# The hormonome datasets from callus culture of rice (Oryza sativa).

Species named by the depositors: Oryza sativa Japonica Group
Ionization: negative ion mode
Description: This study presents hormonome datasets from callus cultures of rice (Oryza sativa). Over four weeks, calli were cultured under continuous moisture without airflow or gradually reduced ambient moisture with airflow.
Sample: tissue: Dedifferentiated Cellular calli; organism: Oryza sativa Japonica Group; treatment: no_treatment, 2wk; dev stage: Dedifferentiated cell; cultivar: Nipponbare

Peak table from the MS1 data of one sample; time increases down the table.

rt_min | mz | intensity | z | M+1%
6.08 | 291.135 | 2.0e4 | - | -
6.09 | 289.051 | 3.1e4 | - | -
6.10 | 289.140 | 5.8e3 | - | -
6.11 | 291.091 | 1.7e5 | - | -
6.14 | 289.121 | 9.2e3 | - | -
6.17 | 291.172 | 9.3e4 | - | -
6.18 | 289.166 | 5.3e6 | - | -
6.18 | 291.181 | 1.6e5 | - | -
6.20 | 289.149 | 1.1e5 | - | -
6.24 | 289.179 | 2.5e3 | - | -
6.29 | 289.120 | 3.5e3 | - | -
6.31 | 289.157 | 1.2e4 | - | -
6.32 | 291.164 | 1.6e5 | - | -
6.35 | 291.117 | 2.9e3 | - | -
6.36 | 289.113 | 2.4e5 | - | -
6.37 | 289.075 | 5.0e4 | - | -
6.40 | 291.181 | 1.2e5 | - | -
6.42 | 291.145 | 1.3e5 | - | -
6.44 | 289.120 | 2.5e4 | - | -
6.46 | 291.091 | 1.0e6 | - | -
6.47 | 289.166 | 1.1e6 | - | -
6.50 | 291.135 | 5.5e4 | - | -
6.53 | 289.152 | 5.5e3 | - | -
6.53 | 289.143 | 3.4e3 | - | -
6.54 | 289.104 | 9.4e3 | - | -
6.57 | 291.047 | 9.9e3 | - | -
6.58 | 289.051 | 1.7e5 | - | -
6.58 | 289.084 | 2.9e4 | - | -
6.59 | 291.196 | 2.4e3 | - | -
6.63 | 289.152 | 7.0e3 | - | -
6.65 | 289.075 | 1.4e4 | - | -
6.66 | 291.181 | 1.3e5 | - | -
6.69 | 289.130 | 6.4e5 | - | -
6.69 | 291.009 | 1.5e3 | - | -
6.76 | 291.082 | 1.8e3 | - | -
6.77 | 289.174 | 1.4e3 | - | -
6.79 | 291.127 | 2.7e3 | - | -
6.80 | 291.196 | 2.1e3 | - | -
6.86 | 289.112 | 1.7e5 | - | -
6.87 | 291.096 | 5.6e5 | - | -
6.91 | 289.083 | 1.1e7 | - | -
6.92 | 291.089 | 1.5e5 | - | -
6.93 | 291.055 | 5.2e4 | - | -
6.93 | 289.039 | 5.2e4 | - | -
6.93 | 289.105 | 2.8e4 | - | -
6.95 | 291.145 | 2.0e5 | - | -
7.00 | 289.179 | 5.3e3 | - | -
7.02 | 291.181 | 2.0e5 | - | -
7.03 | 289.076 | 1.4e5 | - | -
7.06 | 291.109 | 4.8e4 | - | -
7.08 | 291.063 | 9.1e3 | - | -
7.10 | 289.092 | 3.9e4 | - | -
7.16 | 291.091 | 1.8e5 | - | -
7.18 | 289.083 | 3.3e5 | - | -
7.18 | 289.076 | 6.5e4 | - | -
7.20 | 291.055 | 5.7e4 | - | -
7.22 | 291.145 | 2.1e5 | - | -
7.22 | 289.051 | 1.2e4 | - | -
7.22 | 289.012 | 6.3e3 | - | -
7.23 | 289.179 | 2.0e4 | - | -
7.26 | 289.166 | 2.5e6 | - | -
7.26 | 291.171 | 4.3e4 | - | -
7.27 | 291.099 | 2.5e5 | - | -
7.31 | 291.012 | 4.1e3 | - | -
7.37 | 291.073 | 3.1e3 | - | -
7.37 | 289.093 | 4.3e4 | - | -
7.39 | 290.988 | 2.3e3 | - | -
7.39 | 291.126 | 2.0e3 | - | -
7.42 | 289.201 | 2.4e3 | - | -
7.45 | 291.091 | 1.2e5 | - | -
7.45 | 291.135 | 6.2e4 | - | -
7.46 | 289.130 | 2.5e6 | - | -
7.48 | 291.145 | 4.1e5 | - | -
7.52 | 141.067 | 7.0e2 | - | -
7.53 | 137.049 | 6.5e3 | - | -
7.53 | 137.061 | 5.4e3 | - | -
7.53 | 137.052 | 4.2e3 | - | -
7.53 | 137.036 | 2.9e3 | - | -
7.54 | 141.050 | 3.4e3 | - | -
7.55 | 141.092 | 1.2e4 | - | -
7.55 | 141.031 | 4.2e3 | - | -
7.57 | 137.004 | 1.6e3 | - | -
7.57 | 140.986 | 2.8e4 | - | -
7.59 | 137.097 | 1.5e3 | - | -
7.60 | 141.017 | 3.3e4 | - | -
7.61 | 137.028 | 9.0e2 | - | -
7.62 | 137.036 | 2.5e3 | - | -
7.64 | 136.991 | 2.5e3 | - | -
7.66 | 137.020 | 5.4e3 | - | -
7.67 | 140.986 | 2.7e4 | - | -
7.68 | 136.991 | 3.3e3 | - | -
7.68 | 137.100 | 1.1e3 | - | -
7.68 | 137.028 | 9.3e2 | - | -
7.71 | 141.050 | 4.6e3 | - | -
7.71 | 140.986 | 2.5e4 | - | -
7.77 | 140.986 | 2.8e4 | - | -
7.78 | 137.036 | 2.5e3 | - | -
7.81 | 136.999 | 1.1e3 | - | -
7.81 | 141.075 | 4.5e3 | - | -
7.83 | 140.986 | 3.2e4 | - | -
